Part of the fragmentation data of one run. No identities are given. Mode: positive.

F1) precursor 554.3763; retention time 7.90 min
89.059	1
447.286	1
551.375	3
551.653	1
551.869	2
552.376	1
554.375	100

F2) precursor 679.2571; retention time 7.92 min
337.105	43
338.108	9
365.139	100
366.142	22
367.146	3
677.486	65

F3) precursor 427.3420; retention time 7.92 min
83.084	4
125.091	4
135.121	4
151.075	8
179.072	11
197.080	6
207.068	5
225.077	7
381.322	5
382.329	7
427.341	100

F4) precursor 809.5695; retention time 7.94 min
133.086	4
184.075	2
337.098	3
495.260	12
496.255	2
805.533	2
807.558	3
809.567	100

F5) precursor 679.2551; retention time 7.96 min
337.107	34
338.109	6
365.139	63
366.142	13
677.486	100

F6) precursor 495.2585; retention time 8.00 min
283.173	4
383.138	8
439.200	13
440.197	5
493.332	100
495.259	39

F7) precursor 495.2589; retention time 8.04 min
283.180	7
383.139	11
439.197	27
440.200	8
441.211	16
442.219	5
493.332	95
495.259	100

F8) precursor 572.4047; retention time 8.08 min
59.051	13
117.091	28
133.085	12
149.058	9
175.135	14
233.177	10
261.114	76
309.065	10
313.202	16
337.107	100
338.108	15
365.134	35
371.247	9
447.291	11
563.379	16
569.374	14
569.868	20
570.405	9

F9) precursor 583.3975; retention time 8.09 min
117.092	1
133.086	2
337.110	1
481.245	1
483.367	1
521.274	1
558.019	2
563.377	1
580.364	1
580.394	2
580.888	3
581.296	1
581.390	2
583.395	100

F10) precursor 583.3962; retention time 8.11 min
117.093	1
133.086	2
177.115	1
337.103	1
365.134	1
389.251	1
447.295	1
483.371	1
580.386	2
580.884	1
581.296	1
581.375	1
581.408	1
583.395	100

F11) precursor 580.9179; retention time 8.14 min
117.094	41
235.003	37
267.152	34
337.108	34
389.258	57
579.357	100

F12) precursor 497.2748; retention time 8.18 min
89.061	14
133.086	13
261.110	20
269.143	11
365.192	11
385.153	18
441.211	41
442.208	12
494.361	11
494.571	21
495.254	26
495.348	18
495.565	14
497.273	100

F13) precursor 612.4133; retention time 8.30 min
117.092	2
259.032	1
269.138	2
313.204	1
315.094	3
317.175	1
609.340	2
609.408	4
609.909	5
610.414	2
612.416	100

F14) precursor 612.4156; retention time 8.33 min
117.093	1
175.134	2
179.068	1
209.058	1
233.176	1
265.124	1
269.131	2
275.029	1
283.267	1
315.104	1
331.214	1
389.252	1
417.249	1
447.291	1
543.240	1
563.361	1
609.334	2
609.410	3
609.912	2
610.330	1
610.412	1
612.416	100

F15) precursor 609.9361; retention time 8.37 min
117.090	77
180.989	83
563.376	93
607.391	100
608.395	98

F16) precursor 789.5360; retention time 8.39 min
309.279	2
310.286	2
337.107	1
365.141	1
445.232	2
446.242	1
551.323	1
552.317	1
787.439	1
787.518	1
789.538	100

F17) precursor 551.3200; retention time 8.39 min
337.113	3
338.106	3
449.254	6
450.264	3
451.274	6
477.248	7
493.243	3
495.260	4
549.303	12
551.320	100

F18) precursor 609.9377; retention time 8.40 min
117.092	44
175.135	40
389.251	79
447.296	55
563.373	57
606.397	47
607.411	70
608.405	100

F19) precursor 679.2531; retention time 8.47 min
309.282	6
337.107	47
338.108	8
365.138	100
366.141	21
367.144	4
677.474	2

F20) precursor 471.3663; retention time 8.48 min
251.048	9
261.108	5
307.115	10
363.170	4
471.367	100

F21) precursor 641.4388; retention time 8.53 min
117.092	2
175.133	1
186.126	1
325.200	10
326.200	2
337.106	6
338.111	2
639.401	3
639.449	1
639.885	1
641.437	100

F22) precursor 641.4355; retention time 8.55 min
117.092	1
157.106	1
175.130	1
186.125	1
313.196	1
325.199	8
326.203	2
331.210	1
337.103	4
338.106	1
389.256	1
447.298	1
563.373	1
621.414	1
638.425	1
638.923	1
639.327	1
639.383	2
641.436	100

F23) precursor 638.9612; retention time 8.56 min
117.090	30
175.136	9
186.126	9
233.153	8
233.175	10
255.156	11
309.286	28
313.201	11
325.201	100
337.106	58
338.098	11
389.251	11
447.289	17
563.372	10
621.426	10
637.388	8
637.454	13

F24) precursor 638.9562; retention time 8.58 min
99.079	9
117.092	21
157.099	10
175.132	19
233.176	12
309.279	20
313.196	11
325.200	100
326.200	12
337.106	85
338.112	11
389.251	23
447.299	22
505.339	12
563.384	17
621.428	10
637.393	9
637.444	12

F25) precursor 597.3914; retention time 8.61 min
87.046	4
261.138	4
485.354	4
574.393	4
575.390	3
594.391	3
595.352	11
595.859	6
597.392	100

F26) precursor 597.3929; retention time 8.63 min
115.075	5
261.132	4
574.392	5
595.866	6
597.392	100

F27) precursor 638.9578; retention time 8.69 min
109.102	9
325.201	100
326.205	11
337.104	43
338.112	22
389.251	12
621.417	10
635.437	15
636.487	9
637.369	11

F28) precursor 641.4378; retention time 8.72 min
325.197	33
326.206	7
337.107	19
338.110	8
563.376	3
638.425	4
639.397	8
639.894	4
641.437	100

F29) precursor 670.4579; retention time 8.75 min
117.091	1
175.131	1
233.175	1
313.201	1
325.198	1
331.212	1
337.101	1
365.135	2
389.252	1
429.286	1
447.296	1
621.420	1
667.412	2
667.523	2
668.411	1
668.516	1
670.459	100

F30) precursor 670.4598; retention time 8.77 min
117.093	1
157.102	1
175.133	1
233.176	1
325.198	1
331.209	1
337.108	1
365.138	1
389.254	1
447.302	1
448.304	1
505.340	1
563.377	1
621.413	1
667.420	1
667.512	1
668.420	1
670.459	100

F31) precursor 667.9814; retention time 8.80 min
115.077	32
117.092	57
157.098	23
175.136	76
233.177	39
273.178	23
313.202	22
325.202	54
331.209	29
337.120	23
365.139	80
366.140	39
371.241	40
389.252	100
390.254	27
447.298	86
505.339	64
563.379	47
621.431	44
664.469	38
665.498	32
666.471	31

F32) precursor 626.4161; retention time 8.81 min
351.962	2
478.994	3
540.010	3
541.012	8
559.025	3
622.031	4
623.036	100
624.038	27
626.415	27

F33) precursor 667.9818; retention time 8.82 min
99.080	46
117.091	84
156.093	24
157.105	28
175.133	96
186.127	35
215.149	34
313.202	29
325.203	95
331.217	29
365.137	100
389.255	40
407.203	48
447.297	52
448.290	27
503.325	29
505.338	53
563.385	84
621.410	27
664.463	30
665.507	47

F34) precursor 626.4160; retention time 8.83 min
456.996	3
477.004	2
478.996	3
540.014	2
541.013	7
542.015	2
559.023	4
622.031	4
623.036	100
624.039	24
626.414	18

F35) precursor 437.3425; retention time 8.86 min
419.335	3
437.343	100

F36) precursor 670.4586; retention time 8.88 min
115.074	1
117.093	1
169.012	1
186.126	1
197.009	1
215.022	1
233.181	1
325.200	3
365.139	3
366.139	1
407.206	3
447.294	1
459.333	1
505.331	1
563.387	1
619.396	1
667.088	1
667.414	3
667.497	1
668.418	2
670.456	100

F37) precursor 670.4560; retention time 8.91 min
169.015	3
197.010	2
313.201	1
325.197	3
365.137	5
387.239	2
389.252	2
445.277	1
447.292	2
459.326	2
667.081	1
667.416	4
667.503	2
668.426	3
670.456	100

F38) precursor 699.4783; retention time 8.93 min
99.081	1
175.133	1
186.122	1
261.111	1
311.295	1
331.212	1
337.105	1
338.108	1
349.181	1
389.261	1
505.319	1
621.408	1
696.461	1
697.465	1
699.477	100

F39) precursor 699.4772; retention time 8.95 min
99.079	1
117.092	2
157.105	1
175.134	2
186.117	1
233.177	1
261.108	1
313.199	1
337.110	1
349.183	1
371.243	1
384.330	1
389.250	2
447.292	2
459.330	1
505.332	1
563.381	2
621.422	1
622.416	1
679.463	1
696.439	1
699.478	100

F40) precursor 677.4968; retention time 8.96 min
87.045	3
99.081	4
108.086	8
115.076	4
117.091	8
137.106	3
157.123	3
175.134	7
233.176	3
337.105	52
338.109	7
365.137	100
366.140	20

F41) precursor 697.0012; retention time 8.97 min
117.091	76
157.102	40
157.122	24
175.134	62
186.123	38
215.147	49
233.178	43
311.298	28
313.199	38
331.209	28
337.106	44
338.107	24
371.234	28
389.256	62
429.283	24
447.294	100
459.325	30
505.335	75
563.378	65
564.390	23
621.420	51
695.447	54

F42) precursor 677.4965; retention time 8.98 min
87.044	5
99.081	6
108.085	14
115.076	6
117.091	15
137.106	4
157.123	8
175.134	10
233.174	6
309.227	2
337.105	46
338.110	9
365.137	100
366.139	23
367.147	2

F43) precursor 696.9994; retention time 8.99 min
115.075	57
117.091	72
157.106	29
175.132	52
186.124	38
233.178	48
313.201	30
331.207	54
337.103	33
371.241	28
389.252	62
447.299	100
448.299	25
505.332	53
506.337	27
563.381	65
621.430	36
679.458	48
680.474	25
693.480	34
695.415	28
695.475	27

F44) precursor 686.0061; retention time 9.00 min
115.076	23
117.090	93
157.105	20
157.121	18
175.133	56
186.126	29
233.177	37
313.201	39
331.208	40
371.240	31
389.250	98
390.256	22
445.279	15
447.293	100
448.298	18
505.336	98
506.338	20
563.375	75
564.379	17
621.422	63
679.461	55
680.461	20

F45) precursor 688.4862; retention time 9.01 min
99.081	22
115.075	38
117.091	75
157.103	26
175.133	61
186.123	22
233.175	28
255.155	21
313.200	36
331.210	43
371.239	24
389.252	91
390.255	20
445.275	18
447.294	100
448.300	22
505.335	89
506.336	25
563.378	64
564.382	19
621.420	54
679.460	53

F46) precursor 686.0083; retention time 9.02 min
115.075	33
117.090	60
157.104	21
157.123	22
175.133	68
233.175	28
255.157	18
313.201	46
331.210	41
371.238	31
387.235	24
389.253	81
429.281	20
445.279	24
447.293	100
503.324	18
505.338	89
506.340	19
563.376	59
619.402	25
621.418	46
679.460	54

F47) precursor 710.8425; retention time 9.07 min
81.031	5
87.046	7
99.080	6
108.085	11
115.075	8
117.091	8
137.107	8
157.120	5
166.129	5
175.135	8
337.106	15
365.137	100
366.139	36
367.145	6
389.253	6
506.342	5
563.375	8
679.460	5
707.479	9
707.971	5
708.390	4
708.479	8

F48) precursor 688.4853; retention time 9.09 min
97.066	18
115.075	100
117.091	39
157.103	18
173.118	16
175.133	33
185.115	15
311.184	21
313.201	15
331.210	23
387.233	41
389.250	33
445.275	31
447.298	42
503.320	25
505.330	33
561.361	15
563.376	35
621.418	19
679.457	19
684.955	50
685.455	36

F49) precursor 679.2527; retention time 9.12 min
108.087	2
115.075	4
117.089	3
175.135	3
233.174	3
337.107	47
338.110	11
364.356	2
365.137	100
366.139	24
367.143	2
381.385	10
382.391	2
645.631	9
646.632	4
677.447	8

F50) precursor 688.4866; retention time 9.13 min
115.075	43
117.092	12
175.133	8
185.114	6
311.190	6
329.195	9
331.208	6
337.100	9
369.222	6
387.235	23
389.253	10
445.280	15
447.295	15
503.315	10
505.344	8
563.372	8
621.421	9
684.458	9
684.955	100
685.459	64
685.957	27
686.459	8

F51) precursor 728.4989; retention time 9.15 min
117.092	1
175.132	1
186.124	1
233.176	1
331.209	1
371.243	1
389.251	1
447.296	1
505.334	1
506.333	1
563.382	1
621.419	1
679.464	1
724.967	2
725.497	8
725.599	1
725.832	10
725.980	1
726.168	6
726.496	4
726.836	1
728.499	100

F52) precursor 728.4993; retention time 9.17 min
117.092	1
175.133	1
186.123	1
215.145	1
233.173	1
389.251	1
447.294	2
505.334	1
563.375	1
621.416	1
679.459	1
680.463	1
724.969	1
725.497	5
725.834	6
726.165	4
726.498	2
726.836	1
728.498	100

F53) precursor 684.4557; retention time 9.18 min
100.112	3
115.076	3
337.109	3
338.104	4
339.112	2
364.357	2
365.140	4
366.141	8
367.141	3
381.387	12
382.386	4
387.230	2
445.278	2
503.314	2
645.628	10
646.636	9
661.452	4
661.914	2
661.952	3
680.942	9
681.439	6
684.454	100

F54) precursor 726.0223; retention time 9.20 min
115.073	32
117.091	68
175.134	58
186.124	45
215.146	31
233.176	41
331.209	38
337.105	50
389.253	87
390.258	29
447.295	50
503.321	29
505.336	100
506.338	24
563.377	70
564.381	35
619.405	26
621.420	56
679.460	48
723.395	79
724.401	38
724.464	80

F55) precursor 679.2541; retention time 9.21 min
337.106	56
338.108	10
365.136	100
366.140	24
367.140	5
381.385	3
645.631	4
677.420	3

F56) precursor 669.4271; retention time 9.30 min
101.062	7
325.195	15
337.109	6
365.134	12
646.419	6
646.930	5
667.397	16
669.432	100

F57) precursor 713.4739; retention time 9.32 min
108.087	4
115.075	8
117.091	7
157.125	3
175.134	5
186.126	3
233.174	3
313.205	2
329.197	2
337.109	3
387.237	4
389.254	4
445.277	4
447.290	6
503.317	2
505.334	4
563.380	4
621.415	4
679.457	4
690.476	3
711.433	3
713.475	100

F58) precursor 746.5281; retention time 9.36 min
99.080	20
115.076	30
117.091	87
157.104	28
157.121	27
175.134	63
186.124	44
233.176	39
313.197	31
331.209	28
371.241	25
389.252	83
445.275	19
447.293	100
448.299	27
505.335	100
506.343	25
563.378	91
564.380	20
621.420	55
679.462	50
737.501	41

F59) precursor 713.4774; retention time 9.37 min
87.043	3
99.080	2
108.085	5
115.075	7
117.091	6
137.107	3
157.124	3
175.134	3
186.124	3
233.178	3
337.101	3
389.248	3
447.292	5
505.334	3
563.372	5
621.423	5
679.461	2
690.467	2
690.975	4
691.477	2
711.433	6
713.473	100

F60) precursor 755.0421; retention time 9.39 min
99.082	24
117.090	62
157.101	34
157.122	23
175.133	60
186.125	69
215.146	35
233.174	36
313.198	24
337.103	28
389.255	87
445.273	30
447.290	100
448.294	30
505.337	93
561.365	24
563.377	75
564.383	23
621.417	65
622.428	24
679.462	62
737.508	71

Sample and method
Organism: Homo sapiens
Acquired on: maXis
Preparation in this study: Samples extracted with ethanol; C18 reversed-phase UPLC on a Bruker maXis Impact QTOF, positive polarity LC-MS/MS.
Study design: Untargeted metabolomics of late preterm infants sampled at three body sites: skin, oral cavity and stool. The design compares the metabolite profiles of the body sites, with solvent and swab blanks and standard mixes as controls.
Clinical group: healthy late preterm infant
Material: skin swab
Method: C18 RP-UPLC maXis Impact positive mode
MassIVE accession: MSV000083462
